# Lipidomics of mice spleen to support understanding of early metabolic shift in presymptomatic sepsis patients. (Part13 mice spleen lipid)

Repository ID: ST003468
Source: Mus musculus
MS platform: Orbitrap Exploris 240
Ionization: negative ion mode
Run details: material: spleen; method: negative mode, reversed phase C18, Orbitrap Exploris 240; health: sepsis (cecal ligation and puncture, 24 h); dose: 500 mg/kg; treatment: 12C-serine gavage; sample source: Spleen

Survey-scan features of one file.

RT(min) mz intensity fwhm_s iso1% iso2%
10.51 256.559 3.0e5 11 - -
10.53 1046.239 2.2e6 13 - -
10.53 203.087 1.5e6 12 - -
10.53 299.044 9.1e5 12 - -
10.53 951.142 7.7e5 10 - -
10.53 729.177 6.7e5 12 - -
10.53 1087.249 5.5e5 9 85 53
10.53 256.318 4.7e5 12 - -
10.53 256.568 4.7e5 11 - -
10.53 864.505 4.2e5 11 - -
10.53 1147.197 4.2e5 17 - -
10.53 762.565 3.4e5 12 - -
10.53 257.067 2.9e5 11 - -
10.53 1027.470 2.7e5 5 - -
10.54 834.526 2.5e6 12 - -
10.54 1094.240 2.5e6 13 - -
10.54 298.047 1.5e6 10 - -
10.54 1026.109 1.4e6 10 94 53
10.54 1147.088 4.6e5 12 - -
10.54 256.817 3.9e5 10 - -
10.54 1235.148 2.6e5 5 - -
10.55 896.496 1.7e6 12 48 16
10.55 804.197 6.0e5 12 - -
10.55 880.519 3.7e5 9 - -
10.55 1141.084 3.2e5 29 - -
10.55 1033.474 2.8e5 7 - -
10.56 241.063 6.6e5 10 - -
10.56 242.056 5.7e5 8 - -
10.56 1079.175 4.9e5 21 - -
10.56 256.309 2.7e5 7 - -
10.57 835.529 1.5e6 12 26 -
10.57 952.143 7.7e5 8 - -
10.57 1146.198 4.7e5 18 - -
10.57 1081.174 4.3e5 21 - -
10.57 1168.118 4.1e5 21 55 -
10.57 730.177 3.7e5 16 - -
10.57 903.517 3.6e5 13 - -
10.58 1138.246 6.8e5 12 - -
10.58 1145.087 4.9e5 27 - -
10.58 877.215 3.4e5 6 - -
10.59 742.539 1.5e6 17 48 -
10.59 1164.122 5.6e5 23 - -
10.59 824.497 4.8e5 14 - -
10.59 1045.172 4.1e5 15 - -
10.59 1048.238 4.0e5 10 - -
10.59 863.163 2.7e5 6 - -
10.60 1026.366 7.9e5 3 - -
10.60 1166.122 7.4e5 23 - -
10.60 1025.365 6.5e5 4 - -
10.60 951.232 4.2e5 20 93 -
10.61 641.107 1.4e6 9 50 39
10.61 801.126 5.6e5 7 - -
10.61 1073.160 3.1e5 10 - -
10.61 981.225 2.9e5 3 90 -
10.61 594.123 2.8e5 15 - -
10.66 1124.170 2.0e6 23 100 87
10.66 878.132 1.0e6 11 73 46
10.66 802.127 4.5e5 9 - -
10.66 892.177 4.0e5 9 - -
10.66 953.230 3.2e5 21 62 29
10.66 1069.214 2.7e5 14 - -
10.67 1143.084 4.8e5 33 - -
10.67 840.612 3.6e5 10 63 27
10.68 1175.163 3.9e5 21 108 91
10.68 945.182 3.4e5 9 63 53
10.68 943.184 2.9e5 10 87 -
10.69 875.145 1.7e6 10 - -
10.69 876.145 1.5e6 10 - -
10.69 803.104 1.4e6 10 67 71
10.69 1011.200 1.2e6 10 - -
10.69 860.540 2.8e5 10 - -
10.71 1012.201 1.3e6 10 92 50
10.71 877.136 1.3e6 11 - -
10.71 1128.174 6.4e5 23 - -
10.71 898.152 4.5e5 9 38 14
10.71 1144.083 4.2e5 33 - -
10.72 1129.113 3.1e5 22 - -
10.73 584.526 2.7e5 8 36 -
10.74 1129.175 3.8e5 14 52 18
10.75 1140.078 3.7e5 20 - -
10.75 1136.064 3.4e5 9 103 -
10.75 1003.167 3.1e5 9 83 -
10.76 1146.090 4.3e5 26 - -
10.76 1148.092 3.4e5 12 81 -
10.78 1138.063 5.2e5 8 61 -
10.91 743.139 1.6e6 12 75 56
10.91 988.046 5.5e5 9 68 53
10.92 764.581 1.9e6 14 52 13
10.92 891.176 6.9e5 11 81 -
10.92 977.152 5.5e5 10 87 74
10.92 986.048 4.6e5 10 77 -
10.93 801.126 5.0e5 12 - -
10.93 996.077 4.2e5 11 92 98
10.93 802.127 4.1e5 12 73 42
10.95 872.497 3.1e5 11 - -
10.96 810.527 5.1e5 11 - -
10.97 1131.132 8.5e5 13 106 109
10.98 1199.120 2.8e5 11 114 106
11.02 953.122 1.8e6 14 84 79
11.02 856.607 7.2e5 13 50 11
11.03 880.501 3.2e5 12 - -
11.03 493.242 2.7e5 35 - -
11.04 1062.138 4.5e5 25 - -
11.05 1139.154 8.9e5 24 96 97
11.05 1063.136 5.9e5 25 74 49
11.05 818.531 5.0e5 12 49 14
11.05 1163.054 2.8e5 15 53 -
11.06 1088.159 6.2e5 26 87 86
11.06 256.955 4.7e5 113 - -
11.06 842.529 2.9e5 11 44 -
11.07 210.950 5.4e5 108 - -
11.08 1061.138 4.4e5 26 - -
11.08 1161.056 2.7e5 16 - -
11.12 1160.054 3.0e5 11 - -
11.13 1162.054 3.7e5 13 - -
11.16 936.111 3.5e5 24 95 66
11.17 983.205 5.5e5 11 94 93
11.17 858.581 3.0e5 16 55 19
11.20 935.112 3.5e5 24 - -
11.21 1187.135 5.0e5 23 103 100
11.22 1198.030 9.5e5 11 77 75
11.22 1196.031 6.6e5 11 98 -
11.22 1208.059 4.8e5 20 74 58
11.22 1206.061 3.8e5 20 94 -
11.22 1188.003 3.1e5 11 70 75
11.34 776.558 8.9e5 26 51 -
11.36 1071.169 1.5e6 11 94 94
11.37 741.160 2.6e5 9 66 -
11.40 977.152 2.6e6 12 - -
11.40 1020.157 2.2e6 3 82 68
11.40 235.926 2.2e6 3 - -
11.40 1010.126 1.9e6 3 66 81
11.40 239.949 9.1e5 3 - -
11.40 1080.142 8.2e5 4 101 100
11.40 225.897 7.7e5 3 - -
11.40 1124.169 7.3e5 3 92 78
11.40 949.158 5.3e5 13 89 -
11.40 231.932 5.3e5 3 - -
11.40 205.988 5.1e5 5 - -
11.40 1004.105 5.0e5 3 77 -
11.40 976.130 4.6e5 2 - -
11.40 1023.097 4.4e5 4 - -
11.40 994.087 3.9e5 3 84 -
11.40 968.098 3.0e5 9 - -
11.40 1025.099 2.9e5 4 - -
11.40 970.082 2.8e5 3 71 -
11.40 1003.100 2.6e5 12 - -
11.41 1070.114 3.2e5 11 - -
11.42 979.018 6.5e5 13 - -
11.42 981.015 3.9e5 13 65 -
11.44 978.154 1.9e6 12 89 -
11.44 976.020 5.8e5 13 84 -
11.44 789.144 3.9e5 9 68 59
11.44 1072.106 3.0e5 13 - -
11.45 861.183 8.3e5 10 - -
11.45 862.184 7.3e5 10 81 43
11.45 815.178 6.9e5 10 78 64
11.48 978.018 9.9e5 12 - -
11.48 980.016 7.3e5 13 - -
11.48 951.157 4.4e5 14 - -
11.48 1002.099 3.3e5 13 - -
11.56 205.840 4.8e5 92 - -
11.56 207.837 4.7e5 96 - -
11.60 752.559 4.4e5 13 - -
11.60 840.612 3.5e5 15 - -
11.67 1152.026 3.2e5 13 - -
11.71 1063.137 3.2e5 26 71 -
11.71 1153.027 2.8e5 14 92 53
11.73 700.528 1.2e6 15 43 -
11.73 1139.154 4.3e5 28 96 96
11.73 1061.138 2.6e5 25 98 -
11.75 1131.130 2.6e5 21 99 97
11.78 792.554 6.7e5 12 53 -
11.80 1200.028 4.2e5 13 - -
11.80 1187.136 2.9e5 17 - -
11.81 1198.029 6.3e5 13 - -
11.82 1196.031 4.6e5 13 96 -
11.83 1028.159 2.1e6 21 61 28
11.83 768.554 1.5e6 12 51 14
11.83 1208.058 2.9e5 12 75 62
11.83 1189.135 2.8e5 15 71 46
11.85 1199.030 4.8e5 13 - -
11.85 221.842 4.4e5 104 - -
11.86 219.845 6.6e5 105 - -
11.86 1201.027 2.7e5 11 - -
11.87 1188.136 2.9e5 17 - -
11.91 1071.168 4.5e5 24 93 85
11.92 1163.216 3.7e5 11 - -
11.92 1088.159 3.3e5 27 - -
11.93 1229.204 4.2e5 11 119 -
11.93 1161.218 3.3e5 11 - -
11.94 1153.187 2.9e5 11 80 69
11.96 819.534 3.6e5 12 33 -
11.97 1115.212 5.9e5 11 100 103
11.97 1231.201 5.8e5 11 64 -
11.97 1162.218 3.5e5 11 - -
11.98 882.622 3.3e5 15 - -
11.98 948.488 2.7e5 12 65 -
11.99 818.531 7.5e5 13 - -
11.99 880.501 4.4e5 12 50 17
